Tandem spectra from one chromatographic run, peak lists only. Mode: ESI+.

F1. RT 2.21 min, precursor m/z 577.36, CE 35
BEGIN PEAKS
408.63 (1000)
END PEAKS

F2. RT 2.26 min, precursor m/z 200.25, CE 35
BEGIN PEAKS
141.64 (1000)
END PEAKS

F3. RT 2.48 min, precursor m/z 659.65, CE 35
BEGIN PEAKS
201.90 (612)
229.76 (1000)
END PEAKS

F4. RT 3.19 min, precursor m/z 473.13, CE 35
BEGIN PEAKS
194.63 (1000)
END PEAKS

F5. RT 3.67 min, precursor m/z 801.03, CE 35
BEGIN PEAKS
595.60 (1000)
END PEAKS

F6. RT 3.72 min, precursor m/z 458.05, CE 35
BEGIN PEAKS
377.85 (1000)
END PEAKS

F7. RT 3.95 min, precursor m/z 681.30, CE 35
BEGIN PEAKS
481.27 (1000)
END PEAKS

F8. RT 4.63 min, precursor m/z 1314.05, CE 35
BEGIN PEAKS
990.49 (1000)
END PEAKS

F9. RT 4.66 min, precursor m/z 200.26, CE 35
BEGIN PEAKS
60.28 (1000)
END PEAKS

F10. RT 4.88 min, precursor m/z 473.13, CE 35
BEGIN PEAKS
372.16 (1000)
END PEAKS

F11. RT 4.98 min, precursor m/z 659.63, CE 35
BEGIN PEAKS
370.96 (1000)
END PEAKS

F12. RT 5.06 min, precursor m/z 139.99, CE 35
BEGIN PEAKS
69.00 (22)
81.04 (17)
83.04 (16)
84.88 (20)
93.08 (22)
94.10 (36)
94.99 (57)
95.95 (136)
97.07 (143)
97.98 (1000)
98.93 (628)
99.88 (35)
100.95 (17)
109.06 (12)
110.03 (23)
111.00 (78)
111.97 (49)
112.98 (36)
113.96 (61)
115.30 (11)
117.00 (31)
118.24 (128)
119.23 (102)
120.21 (85)
121.05 (151)
122.01 (158)
123.01 (110)
124.15 (25)
125.96 (66)
126.85 (46)
127.63 (54)
128.67 (49)
129.51 (61)
130.25 (31)
131.30 (20)
140.05 (29)
END PEAKS

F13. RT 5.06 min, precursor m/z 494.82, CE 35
BEGIN PEAKS
199.31 (28)
268.35 (17)
302.27 (45)
326.45 (26)
337.29 (20)
341.46 (27)
347.32 (19)
353.17 (27)
353.78 (58)
359.16 (23)
382.60 (33)
396.34 (57)
398.05 (47)
398.97 (32)
400.48 (57)
422.92 (19)
423.83 (25)
431.76 (68)
441.20 (19)
448.01 (80)
449.11 (61)
450.12 (30)
451.31 (20)
453.80 (1000)
463.37 (27)
464.90 (52)
470.00 (28)
471.25 (241)
471.91 (57)
474.35 (32)
476.61 (84)
477.68 (109)
479.45 (23)
480.17 (40)
483.31 (25)
485.77 (46)
END PEAKS

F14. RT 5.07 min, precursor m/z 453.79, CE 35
BEGIN PEAKS
131.12 (157)
169.18 (75)
175.31 (92)
199.08 (53)
229.16 (66)
304.98 (38)
307.34 (80)
318.81 (73)
323.24 (194)
335.48 (144)
336.35 (113)
340.58 (137)
363.92 (1000)
386.05 (140)
391.09 (88)
393.46 (88)
394.11 (58)
395.24 (80)
397.81 (79)
407.29 (552)
408.16 (252)
410.88 (34)
412.07 (48)
413.10 (211)
416.30 (92)
417.72 (41)
424.53 (109)
425.28 (91)
430.78 (35)
432.11 (493)
433.08 (242)
435.19 (739)
436.31 (232)
436.96 (55)
439.04 (65)
444.83 (127)
END PEAKS

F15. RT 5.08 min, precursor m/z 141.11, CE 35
BEGIN PEAKS
56.95 (12)
68.93 (30)
69.96 (17)
70.96 (25)
80.93 (23)
82.16 (13)
83.02 (37)
84.95 (21)
95.09 (111)
95.98 (50)
96.97 (251)
97.99 (169)
98.99 (218)
100.03 (106)
100.98 (19)
107.02 (11)
111.08 (11)
112.02 (61)
113.02 (187)
113.98 (13)
118.07 (30)
119.30 (13)
120.22 (110)
121.10 (26)
122.99 (1000)
124.06 (156)
126.10 (23)
128.80 (61)
129.58 (62)
131.93 (26)
140.94 (14)
END PEAKS

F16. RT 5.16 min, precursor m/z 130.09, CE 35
BEGIN PEAKS
83.98 (1000)
END PEAKS

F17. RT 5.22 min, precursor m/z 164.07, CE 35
BEGIN PEAKS
102.04 (1000)
END PEAKS

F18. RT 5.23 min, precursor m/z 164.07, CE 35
BEGIN PEAKS
102.12 (1000)
END PEAKS

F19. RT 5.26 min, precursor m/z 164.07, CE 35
BEGIN PEAKS
102.02 (1000)
END PEAKS

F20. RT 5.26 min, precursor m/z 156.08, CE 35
BEGIN PEAKS
94.98 (24)
110.08 (1000)
END PEAKS

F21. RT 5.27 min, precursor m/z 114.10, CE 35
BEGIN PEAKS
55.95 (12)
60.00 (153)
71.95 (1000)
80.08 (23)
97.04 (265)
114.21 (10)
END PEAKS

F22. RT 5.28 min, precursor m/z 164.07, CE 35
BEGIN PEAKS
102.09 (1000)
END PEAKS

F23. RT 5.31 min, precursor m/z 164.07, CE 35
BEGIN PEAKS
101.98 (1000)
END PEAKS

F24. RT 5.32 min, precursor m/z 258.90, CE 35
BEGIN PEAKS
122.86 (1000)
175.03 (16)
190.88 (715)
END PEAKS

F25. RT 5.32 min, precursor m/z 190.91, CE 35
BEGIN PEAKS
122.88 (1000)
END PEAKS

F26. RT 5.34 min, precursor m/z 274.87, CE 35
BEGIN PEAKS
122.91 (341)
190.86 (1000)
206.84 (589)
END PEAKS

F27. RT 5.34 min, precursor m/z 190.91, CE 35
BEGIN PEAKS
122.86 (1000)
END PEAKS

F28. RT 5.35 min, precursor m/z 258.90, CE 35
BEGIN PEAKS
122.88 (1000)
175.01 (16)
190.94 (749)
END PEAKS

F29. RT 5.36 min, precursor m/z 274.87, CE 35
BEGIN PEAKS
122.91 (337)
190.92 (1000)
206.89 (578)
END PEAKS

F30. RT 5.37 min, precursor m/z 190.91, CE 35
BEGIN PEAKS
122.88 (1000)
END PEAKS

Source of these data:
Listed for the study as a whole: Medicago truncatula, blank sample
Acquired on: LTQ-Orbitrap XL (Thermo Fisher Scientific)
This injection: treatment: 18O-labeled; tissue: shoot; cultivar: Jemalong A17
Project: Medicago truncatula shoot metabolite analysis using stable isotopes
